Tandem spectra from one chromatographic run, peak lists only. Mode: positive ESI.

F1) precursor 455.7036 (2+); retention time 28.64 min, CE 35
ProductMz,Relative intensity
588.714,14
587.703,4
569.666,5
543.457,2
542.848,13
542.182,16
525.206,10
524.436,13
507.288,3
506.473,5
496.949,14
478.853,10
461.167,3
447.894,2
446.923,14
443.319,3
438.265,24
437.422,12
432.719,3
420.394,4
411.267,7
410.101,3
409.250,2
335.130,3
322.317,100
309.501,5
308.591,16
292.498,4
277.185,5
276.583,6
275.229,2
265.181,2
249.144,3
244.200,8
231.004,12
205.300,3

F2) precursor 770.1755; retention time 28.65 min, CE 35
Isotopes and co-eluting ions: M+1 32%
ProductMz,Relative intensity
752.278,7
695.334,12
677.278,2
641.254,100
623.197,3
572.340,2
566.157,36
554.310,6
538.292,1
520.204,1
512.197,2
431.257,1
231.205,1

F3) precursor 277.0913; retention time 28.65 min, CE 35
ProductMz,Relative intensity
269.103,11
268.141,9
261.987,2
260.182,2
259.043,36
248.968,3
248.152,4
241.153,2
236.075,3
235.175,100
233.200,2
231.064,46
229.164,2
221.202,5
217.249,7
213.233,2
202.980,4
195.156,2
190.990,1
188.917,2
187.042,1
176.995,5
175.100,3
171.099,2
164.814,2
164.155,3
163.151,1
161.085,5
152.977,2
151.139,2
148.968,2
146.860,5
131.001,2
126.953,8
117.023,1
101.074,3

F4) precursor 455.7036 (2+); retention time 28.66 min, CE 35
ProductMz,Relative intensity
588.805,14
570.456,2
569.741,2
543.678,2
542.897,20
542.196,16
525.867,1
524.822,37
507.106,5
498.032,2
496.856,20
489.206,2
479.146,16
478.387,2
460.965,2
447.174,1
443.048,3
438.972,1
438.116,26
425.098,2
421.410,4
420.434,2
411.651,2
410.784,2
334.997,9
323.318,6
322.257,100
317.145,4
309.376,5
308.470,14
277.003,19
248.910,4
244.195,6
231.149,4
230.440,2
213.037,1

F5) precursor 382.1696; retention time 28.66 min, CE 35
ProductMz,Relative intensity
373.446,2
365.386,1
364.328,3
363.302,1
338.241,1
307.375,1
220.059,100
202.147,5
184.097,1

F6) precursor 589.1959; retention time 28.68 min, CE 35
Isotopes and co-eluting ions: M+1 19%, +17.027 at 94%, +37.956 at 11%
ProductMz,Relative intensity
571.251,100
570.390,32
569.502,54
553.313,17
544.345,10
530.368,20
526.415,17
513.894,24
510.400,17
478.912,9
474.497,13
471.177,12
468.148,6
460.117,6
457.104,9
441.452,23
438.995,5
427.400,56
409.216,14
408.229,33
405.283,9
389.994,9
385.157,9
380.317,22
375.136,7
359.905,10
343.374,28
314.276,6
295.222,7
291.302,15
247.083,22
246.125,17
245.189,5
234.149,5

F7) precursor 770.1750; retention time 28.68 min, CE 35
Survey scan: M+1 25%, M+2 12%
ProductMz,Relative intensity
752.363,9
695.247,17
677.207,3
641.257,100
623.315,2
572.279,2
566.235,35
554.212,5
548.184,3
538.332,2
512.320,3
231.089,1

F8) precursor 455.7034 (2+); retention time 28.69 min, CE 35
ProductMz,Relative intensity
588.864,10
588.210,13
570.486,4
569.644,8
543.912,2
542.674,40
541.833,3
525.961,2
524.861,38
506.838,7
496.771,19
480.002,2
479.043,22
461.314,4
442.907,3
439.785,2
438.275,32
437.510,6
421.132,4
420.145,4
412.165,3
411.205,3
403.120,3
335.130,10
323.202,10
322.231,100
317.246,3
311.005,2
309.683,5
308.607,28
278.045,3
276.895,26
249.013,5
244.213,8
231.024,6
226.173,2

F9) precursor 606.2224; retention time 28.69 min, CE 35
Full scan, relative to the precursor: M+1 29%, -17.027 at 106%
ProductMz,Relative intensity
589.339,6
588.375,17
587.657,9
577.516,9
570.284,12
565.088,4
529.018,4
526.484,6
512.495,6
509.607,5
477.324,11
475.654,6
474.377,23
473.428,100
458.447,14
456.755,6
455.371,17
440.264,13
429.319,7
414.478,6
411.259,20
410.491,14
403.318,5
402.057,28
393.188,24
375.194,5
372.300,7
357.804,4
345.092,6
335.396,5
311.219,8
310.243,4
307.245,7
294.174,4
253.206,4
213.068,7

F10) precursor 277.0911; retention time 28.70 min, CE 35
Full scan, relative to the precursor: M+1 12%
ProductMz,Relative intensity
263.181,3
260.121,5
259.117,58
248.955,3
240.999,3
235.140,100
234.145,4
233.241,3
232.207,3
230.919,90
219.142,2
218.020,2
217.102,2
215.169,1
212.963,4
204.896,14
202.766,9
193.246,2
189.172,5
176.948,14
173.149,2
172.064,2
170.975,3
169.206,2
155.151,2
148.969,2
148.049,3
146.932,2
135.941,1
126.976,52
119.115,2
117.033,2
105.025,2
101.085,1
99.022,2
82.944,2

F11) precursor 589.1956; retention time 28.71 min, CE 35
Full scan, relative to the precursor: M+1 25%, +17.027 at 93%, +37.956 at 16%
ProductMz,Relative intensity
571.413,43
570.380,100
557.021,10
553.360,12
545.360,26
544.423,23
542.766,11
535.552,14
525.033,57
514.667,23
493.796,40
475.542,16
459.199,15
456.323,12
455.066,15
443.174,16
442.104,17
424.309,12
414.329,14
409.440,15
388.257,13
379.387,11
377.323,25
374.273,25
371.418,13
360.398,12
348.327,36
329.208,18
310.279,10
301.235,28
277.251,13
255.900,13
245.106,55
234.228,12
233.194,26
231.286,9

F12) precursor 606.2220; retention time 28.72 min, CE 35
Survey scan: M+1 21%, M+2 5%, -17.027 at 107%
ProductMz,Relative intensity
592.247,6
588.463,27
587.472,17
569.280,8
560.865,3
552.201,8
531.309,3
530.682,6
517.679,3
507.450,3
497.815,6
495.560,3
483.335,5
477.183,8
476.301,7
474.660,12
473.355,100
471.374,4
460.444,4
459.373,19
458.188,11
444.382,5
423.174,5
411.196,9
402.438,5
398.248,4
377.121,5
374.987,5
344.839,3
343.188,3
310.982,7
309.255,3
292.252,4
248.978,3
241.194,7
220.967,4

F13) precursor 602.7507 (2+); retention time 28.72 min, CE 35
ProductMz,Relative intensity
777.064,15
594.480,32
585.350,100
584.385,66
573.673,17
566.208,37
561.553,35
559.322,27
551.728,16
541.403,19
521.940,26
516.427,29
512.393,15
498.179,11
491.277,15
487.509,34
483.893,20
475.462,16
471.301,36
470.277,10
457.345,16
456.518,78
455.864,35
437.110,12
427.857,17
417.348,12
385.318,16
380.235,27
358.038,11
345.252,21
328.445,15
327.200,76
307.235,11
281.268,20
240.249,15
213.361,13

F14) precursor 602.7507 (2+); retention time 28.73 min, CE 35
ProductMz,Relative intensity
840.732,9
586.140,13
585.438,100
584.421,86
568.128,8
566.331,6
559.428,7
555.150,17
516.131,7
511.843,8
509.494,7
487.651,15
484.350,14
474.410,21
471.404,25
456.260,29
438.061,7
435.327,13
419.250,7
412.718,8
404.709,6
402.319,9
401.331,7
398.430,8
391.276,14
374.370,15
348.098,27
344.018,9
327.092,7
292.049,9
259.184,12
258.087,11
245.405,6
234.661,7
201.263,7
197.438,7

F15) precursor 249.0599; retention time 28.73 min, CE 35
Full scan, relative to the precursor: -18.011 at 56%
ProductMz,Relative intensity
232.076,2
230.979,29
220.974,1
216.892,1
204.975,1
203.116,2
191.144,1
178.070,29
176.995,100
172.901,2
145.094,4
129.846,1
127.021,8

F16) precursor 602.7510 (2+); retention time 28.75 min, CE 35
ProductMz,Relative intensity
739.315,16
585.348,100
584.060,52
580.115,10
573.213,12
566.503,24
558.569,9
557.862,18
556.225,12
540.257,21
537.943,8
512.072,23
497.081,10
483.846,9
479.518,16
474.131,20
470.284,15
457.223,20
456.297,48
445.574,28
437.261,9
420.468,13
419.244,9
411.304,17
400.606,12
374.125,10
359.349,11
330.129,23
327.395,27
308.510,12
258.219,15
256.371,12
250.329,10
240.912,12
240.206,12
231.284,9

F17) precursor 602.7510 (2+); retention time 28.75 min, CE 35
ProductMz,Relative intensity
781.712,10
776.767,14
586.208,12
585.287,96
584.402,100
581.273,37
573.598,18
568.526,9
566.740,10
552.245,18
542.612,9
516.242,20
497.381,12
488.654,9
481.346,11
474.355,9
473.085,38
471.163,19
470.341,12
459.063,14
457.131,15
456.282,43
441.135,10
440.130,31
429.860,11
427.279,9
393.169,10
359.230,13
348.134,24
328.333,8
327.289,15
322.300,20
310.281,19
259.395,12
258.207,11
241.153,18

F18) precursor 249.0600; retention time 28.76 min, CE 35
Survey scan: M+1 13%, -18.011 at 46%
ProductMz,Relative intensity
239.951,1
230.995,34
226.220,2
212.887,4
203.064,2
193.143,2
178.130,33
177.010,100
176.106,2
174.986,1
173.029,4
144.874,7
127.013,12
114.843,1
109.052,1
104.935,1

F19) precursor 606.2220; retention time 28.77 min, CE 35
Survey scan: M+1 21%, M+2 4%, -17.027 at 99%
ProductMz,Relative intensity
598.217,33
589.422,65
588.541,38
578.646,15
572.691,30
570.312,24
564.356,19
563.081,42
561.307,10
552.707,20
505.165,8
489.261,32
478.199,14
477.277,14
475.324,42
474.518,76
473.264,73
471.340,10
460.837,12
459.152,8
457.336,8
445.309,52
429.336,22
427.444,23
424.893,9
411.301,21
407.263,100
360.062,10
358.804,15
354.756,16
344.281,25
342.168,27
295.834,11
294.245,13
282.282,8
181.779,13

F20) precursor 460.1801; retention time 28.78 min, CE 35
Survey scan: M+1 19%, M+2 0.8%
ProductMz,Relative intensity
443.322,4
438.187,4
415.172,1
314.074,23
313.021,1
291.075,4
231.141,1
219.069,2
213.135,1
167.110,18
166.003,100

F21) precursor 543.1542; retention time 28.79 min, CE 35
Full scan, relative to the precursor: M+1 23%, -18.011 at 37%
ProductMz,Relative intensity
533.860,41
525.936,28
525.139,100
524.030,17
499.453,18
497.179,78
496.258,33
489.473,18
481.651,24
478.990,86
477.427,26
472.187,38
456.319,17
447.513,20
445.166,16
442.195,6
431.219,14
414.251,21
413.186,39
397.180,16
396.308,74
381.183,46
372.917,14
367.256,43
350.123,10
339.182,38
335.278,9
317.180,8
316.284,14
311.365,16
310.331,19
280.055,13
268.045,12
247.978,35
231.106,6
229.095,34

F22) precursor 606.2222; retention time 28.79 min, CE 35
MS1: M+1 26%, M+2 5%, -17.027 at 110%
ProductMz,Relative intensity
589.285,82
562.472,10
561.402,22
533.970,51
526.384,14
525.736,51
513.047,13
508.547,29
507.147,11
491.392,12
488.848,13
475.464,15
474.417,20
473.255,37
472.230,9
459.134,34
456.023,10
445.293,38
431.448,15
424.155,55
410.918,33
407.277,100
365.877,18
356.214,9
353.300,13
344.168,18
314.346,14
313.315,16
308.894,10
296.951,16
271.106,9
244.749,16
244.061,26
235.245,12
231.004,24
201.166,23

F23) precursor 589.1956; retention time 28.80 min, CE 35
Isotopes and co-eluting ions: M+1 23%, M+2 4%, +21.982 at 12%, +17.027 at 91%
ProductMz,Relative intensity
581.302,18
572.360,38
571.536,91
565.554,28
564.591,24
546.374,100
544.168,27
536.384,13
518.277,17
515.594,23
504.230,18
503.427,24
502.787,7
492.047,10
490.533,12
474.385,8
462.501,8
460.458,12
458.196,12
454.100,21
452.224,8
442.901,7
442.227,13
425.460,24
410.303,8
398.203,22
384.377,22
343.344,10
330.408,10
318.174,16
314.385,33
308.220,9
262.951,24
235.124,29
217.131,11
209.129,10

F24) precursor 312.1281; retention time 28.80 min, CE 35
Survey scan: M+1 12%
ProductMz,Relative intensity
277.794,100
267.116,2
260.136,6
250.087,7
249.120,5
232.082,18
231.141,8
126.908,1
105.971,1
104.991,2

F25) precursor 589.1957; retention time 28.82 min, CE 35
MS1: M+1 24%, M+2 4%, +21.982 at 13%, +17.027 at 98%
ProductMz,Relative intensity
573.213,39
572.046,36
571.326,12
561.531,12
546.212,100
544.165,6
543.453,9
528.272,6
524.771,4
514.936,10
504.219,4
478.354,10
474.510,8
471.988,8
458.156,13
457.304,11
446.767,11
443.362,9
422.410,4
415.179,4
413.215,9
407.499,11
384.230,13
374.313,12
363.206,5
343.194,14
340.112,7
314.273,19
295.043,4
287.241,9
280.973,12
264.894,10
252.260,4
244.913,5
244.177,19
166.010,7

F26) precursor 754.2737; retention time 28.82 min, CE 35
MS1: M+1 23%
ProductMz,Relative intensity
738.589,5
737.200,9
734.428,4
722.631,7
718.587,8
710.563,16
709.683,6
694.048,6
688.466,17
665.437,8
664.179,14
646.474,22
644.545,4
642.299,10
627.169,5
625.137,23
619.674,16
584.423,100
560.160,7
555.792,22
554.211,9
544.287,4
539.742,8
526.206,5
512.608,6
503.410,18
496.349,8
460.448,10
408.481,4
384.381,22
359.929,9
324.888,7
312.183,6
263.313,16
231.031,11

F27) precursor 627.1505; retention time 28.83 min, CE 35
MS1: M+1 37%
ProductMz,Relative intensity
608.911,2
603.469,1
596.372,1
593.596,1
590.442,1
583.061,1
580.136,1
539.126,100
511.081,1
503.458,1
498.316,2
497.199,17
494.435,2
480.459,1
421.968,1
349.172,11
333.206,2
332.254,1
330.967,1

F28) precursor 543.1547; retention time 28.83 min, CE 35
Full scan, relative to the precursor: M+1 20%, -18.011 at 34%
ProductMz,Relative intensity
525.607,73
524.988,100
520.889,66
499.208,30
497.312,43
489.941,14
479.406,44
475.411,13
463.030,28
457.282,19
456.286,9
451.039,15
428.445,47
426.391,24
420.153,18
415.124,16
413.928,21
409.231,57
396.115,60
392.176,39
383.298,21
371.210,12
370.214,31
367.221,41
365.311,16
338.779,28
330.272,8
323.359,25
317.218,10
314.857,14
269.105,17
268.007,25
262.172,16
253.965,15
204.135,9
167.205,7

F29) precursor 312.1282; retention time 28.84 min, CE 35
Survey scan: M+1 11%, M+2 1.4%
ProductMz,Relative intensity
295.231,1
277.935,100
277.266,14
267.000,2
260.089,6
249.982,9
248.943,4
232.123,19
231.124,9
184.100,1
182.029,1
104.927,3

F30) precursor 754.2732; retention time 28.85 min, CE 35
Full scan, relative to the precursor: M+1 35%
ProductMz,Relative intensity
738.481,3
737.127,42
736.203,33
718.565,19
679.493,6
674.415,14
626.817,15
625.290,16
624.454,3
622.125,8
612.640,19
611.369,10
592.965,8
584.322,100
573.316,8
555.557,3
539.088,11
538.482,9
455.510,15
411.020,8
322.331,6

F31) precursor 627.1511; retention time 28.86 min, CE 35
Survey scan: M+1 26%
ProductMz,Relative intensity
608.421,2
590.408,1
583.260,3
566.920,2
541.226,1
539.228,100
535.131,1
520.245,1
512.362,2
511.138,2
498.125,1
497.196,10
494.605,3
462.269,1
445.329,1
433.220,1
412.776,1
404.949,1
368.355,1
349.065,10
331.089,2
302.326,2
289.157,2
246.101,1
232.950,2

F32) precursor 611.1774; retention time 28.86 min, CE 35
ProductMz,Relative intensity
598.439,32
594.017,53
593.321,89
567.440,19
565.483,21
561.936,27
556.781,35
547.311,23
546.312,24
524.997,41
523.228,100
520.630,21
512.985,46
490.428,32
488.697,33
482.456,23
481.325,80
479.321,26
478.271,31
474.107,31
464.404,20
462.865,94
446.295,41
437.261,17
426.085,41
408.219,19
366.191,25
355.153,29
352.236,25
333.225,38
332.401,54
317.264,68
301.267,31
272.041,25
258.158,33
198.972,19

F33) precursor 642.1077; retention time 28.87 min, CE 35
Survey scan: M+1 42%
ProductMz,Relative intensity
624.336,34
597.064,4
595.997,32
585.973,3
582.465,3
577.993,2
567.249,4
566.201,10
560.005,27
559.114,5
555.998,100
554.510,11
553.328,6
552.357,14
513.239,4
512.239,8
511.458,2
509.985,15
507.147,3
506.098,11
494.147,13
490.143,5
478.075,5
472.926,3
472.191,2
469.734,7
461.244,2
448.158,2
437.277,3
406.230,2
364.178,4
347.170,4
344.290,3
320.353,3
317.163,4
313.841,4

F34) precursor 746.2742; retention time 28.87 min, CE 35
ProductMz,Relative intensity
728.221,22
723.426,12
703.889,50
701.707,7
693.229,5
646.665,9
617.301,10
614.576,8
581.033,15
566.384,24
564.275,8
560.656,5
540.317,3
515.742,11
473.419,8
470.334,9
452.117,18
406.929,28
404.899,4
374.893,11
369.256,9
351.382,4
322.206,100
307.323,5
265.100,8
261.119,45
240.832,13
234.089,16

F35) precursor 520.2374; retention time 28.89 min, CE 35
ProductMz,Relative intensity
503.275,2
502.345,34
501.185,3
474.188,2
449.046,1
434.101,1
417.418,3
391.189,2
389.161,1
373.184,2
358.235,2
355.236,3
337.303,3
319.137,2
308.219,2
301.130,1
298.123,6
290.118,3
259.256,1
232.168,4
166.095,100

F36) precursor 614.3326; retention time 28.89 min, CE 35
ProductMz,Relative intensity
605.242,5
596.384,16
595.745,13
587.402,5
579.837,19
578.003,6
568.092,100
560.862,7
553.059,4
550.196,3
528.035,57
526.346,7
499.540,11
487.995,5
482.157,24
466.104,12
462.977,6
449.226,21
448.041,8
445.772,3
436.031,5
433.460,8
429.306,4
420.043,5
416.855,5
412.014,8
404.079,5
369.287,5
355.170,8
352.288,8
320.092,4
316.901,3
315.270,10
287.172,38
284.252,3
213.173,4

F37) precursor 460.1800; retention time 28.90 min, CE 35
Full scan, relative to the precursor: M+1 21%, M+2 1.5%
ProductMz,Relative intensity
452.866,2
445.223,1
444.090,6
441.144,2
438.847,1
426.201,3
418.157,13
408.347,2
400.376,2
397.263,2
375.803,1
333.200,1
315.983,1
314.852,7
313.985,5
311.124,1
300.900,3
300.146,1
297.027,2
281.127,2
168.112,19
167.054,40
165.981,100

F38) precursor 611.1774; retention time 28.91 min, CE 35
ProductMz,Relative intensity
593.908,18
593.240,100
592.174,29
567.257,51
565.102,30
557.133,12
535.376,30
525.302,51
523.326,85
520.739,18
519.038,16
505.984,11
481.158,80
478.477,45
464.025,40
455.317,15
451.319,15
448.785,14
446.165,51
445.181,11
434.247,10
431.212,12
426.299,26
420.993,14
409.404,10
402.180,10
360.299,10
355.231,26
352.193,22
344.048,18
333.146,44
330.199,18
323.076,31
316.924,46
315.852,11
221.179,15

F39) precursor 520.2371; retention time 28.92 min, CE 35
ProductMz,Relative intensity
513.568,1
503.655,2
502.314,21
501.390,4
483.944,1
482.970,1
474.024,2
391.338,2
373.241,2
372.250,1
354.834,1
337.114,2
308.223,1
298.229,5
295.148,1
166.090,100

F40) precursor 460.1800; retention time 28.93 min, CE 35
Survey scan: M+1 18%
ProductMz,Relative intensity
444.221,4
443.428,3
439.144,1
426.685,1
426.003,2
418.229,16
415.935,1
400.135,2
371.993,2
369.240,2
357.174,1
347.124,1
341.049,2
333.151,2
330.227,2
328.298,1
320.254,1
316.323,1
315.250,4
301.066,2
288.297,1
281.022,3
231.170,1
168.028,26
167.140,45
166.068,100
149.177,2

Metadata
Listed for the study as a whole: Petroselinum crispum, blank sample
Instrument: LTQ-FT (Thermo Fisher Scientific)
Sample: tissue: root; organism: Petroselinum crispum; cultivar: Paramount; treatment: cultivation shelf grown
Study: LC-MS analysis of parsley
